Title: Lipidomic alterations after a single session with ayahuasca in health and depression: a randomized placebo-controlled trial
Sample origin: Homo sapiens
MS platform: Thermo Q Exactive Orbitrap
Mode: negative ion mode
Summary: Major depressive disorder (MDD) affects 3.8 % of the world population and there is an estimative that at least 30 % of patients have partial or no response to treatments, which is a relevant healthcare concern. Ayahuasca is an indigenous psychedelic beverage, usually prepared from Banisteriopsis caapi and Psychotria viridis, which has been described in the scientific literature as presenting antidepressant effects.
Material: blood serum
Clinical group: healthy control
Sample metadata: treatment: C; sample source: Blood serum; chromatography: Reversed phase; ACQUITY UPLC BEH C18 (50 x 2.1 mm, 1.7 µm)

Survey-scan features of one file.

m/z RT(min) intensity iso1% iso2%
401.2545 12.62 2.0e5 - -
489.1909 12.62 1.9e5 - -
523.2560 12.62 1.9e5 - -
325.1060 12.62 1.9e5 - -
363.1217 12.62 1.7e5 - -
299.1135 12.62 1.7e5 - -
422.2055 12.62 1.6e5 - -
111.0452 12.62 1.6e5 - -
357.1559 12.64 2.3e5 - -
283.2564 12.64 1.7e5 - -
353.1994 12.64 1.7e5 - -
297.1347 12.65 2.0e5 - -
323.0905 12.65 2.0e5 - -
483.1733 12.65 2.0e5 - -
172.1060 12.65 1.9e5 - -
424.3876 12.65 1.8e5 - -
447.2708 12.65 1.7e5 - -
341.2228 12.65 1.7e5 - -
367.1346 12.65 1.6e5 - -
125.9948 12.66 3.1e5 - -
271.1554 12.66 2.6e5 - -
509.3536 12.66 2.1e5 - -
347.2077 12.66 2.1e5 - -
438.1980 12.66 1.8e5 - -
291.1452 12.66 1.8e5 - -
340.2938 12.67 2.8e5 - -
214.1531 12.67 2.6e5 - -
377.2184 12.67 2.3e5 - -
168.0302 12.67 2.0e5 - -
248.5817 12.67 1.7e5 - -
453.1897 12.67 1.6e5 - -
438.2339 12.67 1.4e5 - -
424.1793 12.69 2.3e5 - -
277.1293 12.69 1.9e5 - -
395.1660 12.69 1.7e5 - -
776.6147 12.69 1.7e5 - -
206.1552 12.69 1.6e5 - -
328.1685 12.69 1.5e5 - -
517.3014 12.70 2.2e5 - -
101.0608 12.70 2.0e5 - -
